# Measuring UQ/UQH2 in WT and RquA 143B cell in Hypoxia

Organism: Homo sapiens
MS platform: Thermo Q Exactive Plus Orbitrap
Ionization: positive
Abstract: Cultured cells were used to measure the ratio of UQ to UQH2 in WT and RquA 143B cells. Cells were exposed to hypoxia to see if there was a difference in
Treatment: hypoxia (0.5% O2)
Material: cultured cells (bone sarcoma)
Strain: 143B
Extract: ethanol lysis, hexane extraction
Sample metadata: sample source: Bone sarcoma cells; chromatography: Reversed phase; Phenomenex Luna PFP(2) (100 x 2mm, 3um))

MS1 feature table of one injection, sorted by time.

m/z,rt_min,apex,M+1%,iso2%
738.547,1.91,4.5e4,-,-
785.071,1.91,4.4e4,-,-
772.072,1.91,3.6e4,-,-
847.655,1.91,3.6e4,-,-
804.683,1.91,5.8e4,-,-
714.537,1.91,5.0e4,-,-
781.564,1.92,9.7e4,-,-
861.495,1.92,8.6e4,-,-
802.064,1.92,6.0e4,-,-
842.676,1.92,1.2e5,-,-
724.526,1.92,8.5e4,-,-
737.579,1.92,8.0e4,-,-
765.605,1.92,7.2e4,-,-
846.670,1.92,5.6e4,-,-
630.634,1.92,5.3e4,-,-
728.549,1.92,5.2e4,-,-
760.958,1.92,5.0e4,-,-
885.547,1.92,4.4e4,-,-
902.557,1.92,4.3e4,-,-
850.528,1.92,4.2e4,-,-
773.069,1.92,4.1e4,-,-
786.108,1.92,4.0e4,-,-
854.553,1.92,3.8e4,-,-
794.069,1.92,5.3e4,-,-
886.516,1.92,8.7e4,-,-
872.548,1.92,3.7e4,-,-
844.533,1.93,8.0e4,-,-
788.055,1.93,5.3e4,-,-
858.593,1.93,3.5e4,-,-
740.544,1.93,7.5e4,43,-
801.056,1.93,4.6e4,-,-
804.543,1.93,4.0e4,-,-
787.075,1.93,3.5e4,-,-
860.496,1.93,1.2e5,-,-
863.505,1.93,3.9e4,-,-
843.732,1.93,6.0e4,-,-
751.541,1.93,4.9e4,-,-
765.603,1.94,7.7e4,-,-
806.068,1.94,5.3e4,-,-
804.671,1.94,4.8e4,-,-
788.498,1.94,3.5e4,-,-
842.678,1.94,9.6e4,-,-
761.217,1.94,4.2e4,-,-
872.705,1.94,4.1e4,-,-
849.659,1.94,5.3e4,-,-
796.069,1.94,4.2e4,-,-
793.060,1.94,4.0e4,-,-
647.457,1.95,1.7e5,43,10
789.049,1.95,3.7e4,-,-
680.484,1.96,7.1e4,59,-
829.686,1.96,4.7e4,-,-
785.076,1.96,3.9e4,-,-
863.504,1.96,3.4e4,-,-
888.535,1.97,6.5e4,-,-
835.609,1.98,6.9e4,-,-
889.540,1.98,5.0e4,-,-
829.693,1.98,4.9e4,-,-
827.685,1.98,7.4e4,-,-
789.507,1.98,3.4e4,-,-
828.553,1.99,5.6e4,-,-
665.542,1.99,4.2e4,-,-
801.059,1.99,3.8e4,-,-
801.670,1.99,1.2e5,-,-
704.566,1.99,1.0e5,-,-
633.638,1.99,3.5e4,-,-
861.495,1.99,5.7e4,-,-
728.539,1.99,4.6e4,-,-
829.556,2.01,4.9e4,-,-
781.573,2.01,7.0e4,-,-
888.546,2.01,5.8e4,-,-
740.540,2.02,6.1e4,-,-
786.097,2.02,4.8e4,-,-
861.514,2.02,4.3e4,-,-
829.544,2.02,4.4e4,-,-
613.616,2.03,9.5e4,-,-
785.071,2.03,3.4e4,-,-
856.579,2.03,3.8e4,-,-
664.543,2.03,8.7e4,-,-
787.303,2.04,4.4e4,-,-
847.651,2.04,3.4e4,-,-
746.326,2.04,3.9e4,-,-
665.532,2.04,4.3e4,-,-
854.564,2.04,4.2e4,-,-
841.725,2.05,7.1e4,-,-
631.633,2.05,6.1e4,-,-
889.556,2.05,4.8e4,-,-
613.613,2.05,6.1e4,-,-
616.633,2.05,3.7e4,-,-
786.110,2.05,3.5e4,-,-
841.716,2.06,6.6e4,-,-
888.555,2.06,5.0e4,-,-
645.547,2.06,3.5e4,-,-
741.552,2.06,3.5e4,-,-
704.566,2.06,1.1e5,-,-
835.606,2.06,6.7e4,-,-
631.619,2.06,6.1e4,-,-
760.808,2.07,1.1e5,48,-
849.670,2.07,6.8e4,-,-
680.482,2.07,8.4e4,43,-
828.531,2.07,8.1e4,-,-
740.551,2.07,7.7e4,-,-
760.217,2.07,5.4e4,-,-
854.558,2.07,4.6e4,-,-
714.536,2.07,4.2e4,-,-
807.082,2.07,3.7e4,-,-
804.558,2.07,3.7e4,-,-
679.504,2.07,4.1e4,-,-
630.626,2.07,1.5e5,-,-
633.639,2.07,6.3e4,-,-
846.654,2.08,6.3e4,63,-
751.542,2.08,4.6e4,-,-
738.540,2.08,4.5e4,54,-
786.367,2.08,9.7e4,-,-
805.556,2.08,4.3e4,-,-
781.054,2.08,3.5e4,-,-
863.655,2.08,8.2e4,-,-
886.516,2.08,7.5e4,-,-
765.609,2.08,7.3e4,-,-
704.553,2.08,1.1e5,-,-
794.066,2.08,4.0e4,-,-
663.569,2.09,9.8e4,-,-
786.902,2.09,7.1e4,-,-
658.564,2.09,4.8e4,-,-
902.564,2.09,3.5e4,-,-
731.576,2.09,1.3e5,-,-
829.688,2.09,7.0e4,-,-
846.661,2.09,6.9e4,-,-
760.956,2.09,5.2e4,-,-
657.560,2.09,1.6e5,-,-
846.679,2.09,6.2e4,-,-
841.705,2.09,8.0e4,-,-
761.877,2.09,6.7e4,-,-
801.659,2.10,1.5e5,-,-
681.579,2.10,4.5e4,-,-
741.559,2.10,3.8e4,-,-
896.706,2.10,6.1e4,-,-
888.552,2.10,5.8e4,-,-
804.668,2.10,4.9e4,-,-
869.684,2.10,3.9e4,-,-
827.688,2.10,8.8e4,-,-
886.533,2.10,4.7e4,-,-
854.560,2.10,3.8e4,-,-
843.733,2.10,6.1e4,-,-
835.601,2.11,8.1e4,-,-
841.700,2.11,7.4e4,-,-
746.884,2.11,4.8e4,-,-
890.669,2.11,4.1e4,-,-
847.645,2.11,3.9e4,-,-
906.598,2.11,3.6e4,-,-
760.956,2.11,5.2e4,-,-
794.066,2.11,4.2e4,-,-
665.531,2.11,4.1e4,-,-
760.875,2.11,1.4e5,-,-
630.620,2.11,1.1e5,-,-
828.533,2.11,8.5e4,-,-
829.555,2.11,5.4e4,-,-
827.689,2.12,9.5e4,-,-
849.671,2.12,6.0e4,-,-
804.543,2.12,3.8e4,-,-
897.712,2.12,3.7e4,-,-
786.298,2.12,9.9e4,-,-
889.556,2.12,4.7e4,-,-
795.065,2.12,4.0e4,-,-
807.083,2.12,3.5e4,-,-
788.057,2.12,3.5e4,-,-
740.547,2.12,8.4e4,-,-
902.563,2.12,4.4e4,-,-
843.712,2.12,4.8e4,-,-
781.572,2.12,8.6e4,-,-
849.659,2.13,6.5e4,-,-
751.549,2.13,5.3e4,-,-
746.883,2.13,4.4e4,-,-
664.544,2.13,8.3e4,-,-
786.903,2.13,7.2e4,-,-
761.037,2.13,4.0e4,-,-
796.070,2.13,3.6e4,-,-
846.653,2.13,6.3e4,-,-
886.520,2.13,5.6e4,-,-
738.547,2.13,5.2e4,-,-
765.611,2.13,7.2e4,-,-
858.599,2.13,5.3e4,-,-
805.557,2.13,4.4e4,-,-
787.071,2.13,3.4e4,-,-
849.672,2.14,6.7e4,-,-
801.055,2.14,4.2e4,-,-
679.511,2.14,4.6e4,-,-
647.457,2.14,1.5e5,42,-
680.486,2.14,4.9e4,66,-
890.681,2.14,3.8e4,-,-
633.638,2.14,4.1e4,-,-
772.072,2.14,3.5e4,-,-
616.636,2.14,5.9e4,-,-
830.686,2.14,3.5e4,-,-
786.481,2.15,1.3e5,-,-
828.551,2.15,6.0e4,-,-
897.712,2.15,3.5e4,-,-
787.304,2.15,4.6e4,-,-
789.506,2.15,3.6e4,-,-
872.556,2.15,3.5e4,-,-
845.534,2.15,4.1e4,-,-
761.476,2.15,1.4e5,-,-
888.549,2.15,6.9e4,-,-
788.312,2.15,6.4e4,-,-
787.373,2.15,5.0e4,-,-
746.325,2.15,4.8e4,-,-
886.533,2.15,4.8e4,-,-
906.606,2.16,3.6e4,-,-
694.568,2.16,3.6e4,-,-
863.650,2.16,7.5e4,-,-
841.719,2.16,8.8e4,-,-
872.706,2.16,3.6e4,-,-
760.809,2.17,8.0e4,56,-
786.903,2.17,7.0e4,-,-
861.519,2.17,5.0e4,-,-
872.547,2.17,4.0e4,-,-
885.549,2.17,3.8e4,-,-
835.604,2.17,8.8e4,-,-
664.544,2.17,8.0e4,-,-
761.875,2.17,6.5e4,-,-
846.667,2.17,5.4e4,-,-
829.555,2.17,4.8e4,-,-
781.058,2.17,4.3e4,-,-
781.568,2.18,9.0e4,-,-
888.536,2.18,7.3e4,-,-
846.653,2.18,5.8e4,-,-
793.068,2.18,5.5e4,-,-
890.668,2.18,4.5e4,-,-
761.039,2.18,4.0e4,-,-
856.573,2.18,3.9e4,-,-
871.700,2.18,1.1e5,-,-
717.562,2.18,6.3e4,-,-
804.685,2.18,5.8e4,-,-
801.676,2.18,1.4e5,-,-
750.627,2.18,1.1e5,-,-
849.673,2.18,6.6e4,-,-
868.677,2.18,6.6e4,-,-
876.551,2.18,5.4e4,-,-
854.697,2.18,4.9e4,-,-
863.657,2.18,7.7e4,-,-
765.604,2.18,7.1e4,-,-
828.550,2.18,6.3e4,-,-
801.655,2.19,1.3e5,-,-
664.546,2.19,7.6e4,-,-
760.219,2.19,6.3e4,-,-
894.691,2.19,4.7e4,-,-
665.531,2.19,4.0e4,-,-
828.530,2.19,7.8e4,-,-
787.373,2.19,4.9e4,-,-
871.552,2.19,3.4e4,-,-
906.599,2.19,4.0e4,-,-
795.067,2.19,4.3e4,66,-
830.558,2.20,4.9e4,-,-
835.599,2.20,7.9e4,-,-
868.688,2.20,5.8e4,-,-
694.565,2.20,4.0e4,-,-
877.546,2.20,3.5e4,-,-
888.555,2.20,5.8e4,-,-
788.498,2.20,4.5e4,78,-
886.532,2.21,4.8e4,-,-
787.302,2.22,4.9e4,-,-
794.072,2.22,5.6e4,-,-
746.327,2.22,3.9e4,-,-
807.083,2.22,3.8e4,-,-
674.461,2.23,1.4e5,47,-
841.705,2.23,6.6e4,-,-
888.546,2.23,6.2e4,-,-
876.559,2.23,4.5e4,-,-
869.686,2.24,4.3e4,-,-
684.201,2.24,3.6e4,-,-
786.110,2.24,3.5e4,-,-
835.598,2.24,8.1e4,-,-
886.515,2.24,6.3e4,-,-
905.594,2.24,5.7e4,-,-
805.562,2.24,4.9e4,49,-
846.648,2.24,5.6e4,-,-
845.682,2.24,1.1e5,-,-
750.628,2.24,9.5e4,-,-
761.366,2.24,7.8e4,-,-
849.673,2.24,6.9e4,-,-
787.302,2.24,4.8e4,-,-
801.667,2.24,1.5e5,-,-
842.678,2.24,1.1e5,-,-
786.368,2.24,1.1e5,-,-
740.550,2.24,8.6e4,-,-
664.543,2.24,7.8e4,-,-
896.707,2.24,5.8e4,-,-
906.601,2.24,4.7e4,-,-
802.066,2.25,4.4e4,-,-
805.551,2.25,3.9e4,-,-
786.300,2.25,9.6e4,-,-
781.573,2.25,8.5e4,-,-
888.536,2.25,6.1e4,-,-
746.326,2.25,4.4e4,-,-
761.877,2.25,5.3e4,-,-
920.709,2.25,4.0e4,-,-
761.481,2.26,1.4e5,-,-
765.610,2.26,7.2e4,-,-
843.730,2.26,6.7e4,-,-
855.565,2.26,3.9e4,-,-
861.511,2.26,3.4e4,-,-
750.648,2.26,1.0e5,-,-
835.597,2.26,8.3e4,-,-
786.108,2.26,3.8e4,-,-
847.652,2.26,3.8e4,-,-
796.072,2.26,3.6e4,-,-
787.372,2.26,4.4e4,-,-
841.718,2.27,7.8e4,-,-
828.552,2.27,6.1e4,-,-
760.876,2.27,1.0e5,-,-
765.602,2.27,7.5e4,-,-
789.505,2.27,4.0e4,-,-
647.458,2.28,9.9e4,30,-
828.528,2.28,7.5e4,-,-
781.575,2.28,7.3e4,-,-
680.487,2.28,5.2e4,-,-
664.531,2.28,5.5e4,-,-
872.551,2.28,3.6e4,-,-
776.666,2.28,6.8e4,-,-
679.512,2.28,3.5e4,-,-
888.552,2.29,6.2e4,-,-
847.646,2.29,3.7e4,-,-
740.546,2.29,8.8e4,-,-
861.517,2.29,4.3e4,-,-
863.655,2.29,8.5e4,-,-
890.677,2.29,3.8e4,-,-
786.116,2.29,3.7e4,-,-
859.590,2.29,3.7e4,-,-
704.566,2.30,1.5e5,-,-
760.876,2.30,1.1e5,-,-
741.553,2.30,4.1e4,-,-
897.711,2.30,3.6e4,-,-
804.673,2.30,5.2e4,-,-
827.690,2.30,8.0e4,-,-
761.216,2.30,4.2e4,-,-
872.705,2.30,3.5e4,-,-
849.666,2.30,7.6e4,-,-
761.878,2.30,4.4e4,-,-
793.070,2.30,4.3e4,-,-
780.054,2.30,4.3e4,-,-
801.674,2.30,1.6e5,-,-
606.553,2.30,5.6e4,39,-
885.553,2.30,3.8e4,-,-
796.074,2.30,3.4e4,-,-
610.591,2.31,8.7e4,-,-
829.690,2.31,6.8e4,50,-
843.732,2.31,6.8e4,-,-
886.533,2.31,4.7e4,-,-
750.627,2.31,9.0e4,-,-
664.544,2.31,6.6e4,-,-
741.561,2.31,4.0e4,-,-
804.555,2.31,4.7e4,-,-
890.668,2.31,3.8e4,-,-
863.648,2.31,8.1e4,-,-
741.550,2.32,4.3e4,-,-
868.677,2.32,5.6e4,-,-
767.553,2.32,9.9e4,-,-
876.552,2.32,5.7e4,-,-
906.604,2.32,3.9e4,-,-
679.516,2.32,3.6e4,-,-
841.721,2.33,7.7e4,-,-
835.594,2.33,6.8e4,-,-
860.495,2.33,6.7e4,-,-
828.532,2.33,6.0e4,-,-
706.797,2.33,3.7e4,-,-
854.563,2.33,4.9e4,-,-
664.530,2.33,5.7e4,-,-
664.547,2.33,5.7e4,-,-
861.518,2.33,3.9e4,-,-
829.557,2.33,3.6e4,-,-
706.442,2.34,9.4e4,-,-
846.654,2.34,5.9e4,-,-
787.372,2.34,4.3e4,-,-
806.070,2.34,3.4e4,-,-
863.653,2.34,8.4e4,-,-
801.660,2.35,1.3e5,-,-
842.689,2.36,6.9e4,-,-
647.456,2.36,1.3e5,45,-
664.445,2.37,1.4e5,25,-
680.485,2.37,5.1e4,67,-
860.515,2.37,4.3e4,-,-
767.561,2.37,7.7e4,-,-
805.559,2.37,4.3e4,-,-
741.554,2.38,3.9e4,-,-
787.372,2.38,4.3e4,-,-
746.326,2.39,3.5e4,-,-
801.671,2.39,1.4e5,-,-
841.705,2.39,6.2e4,-,-
890.672,2.39,3.8e4,-,-
888.556,2.39,5.4e4,-,-
906.597,2.39,3.4e4,-,-
860.496,2.40,5.5e4,-,-
606.540,2.40,5.8e4,-,-
631.623,2.41,5.8e4,-,-
613.619,2.41,1.2e5,-,-
863.644,2.41,8.1e4,-,-
616.636,2.41,5.5e4,-,-
842.679,2.41,8.4e4,-,-
787.373,2.41,4.1e4,-,-
761.216,2.41,3.7e4,-,-
781.586,2.42,5.6e4,-,-
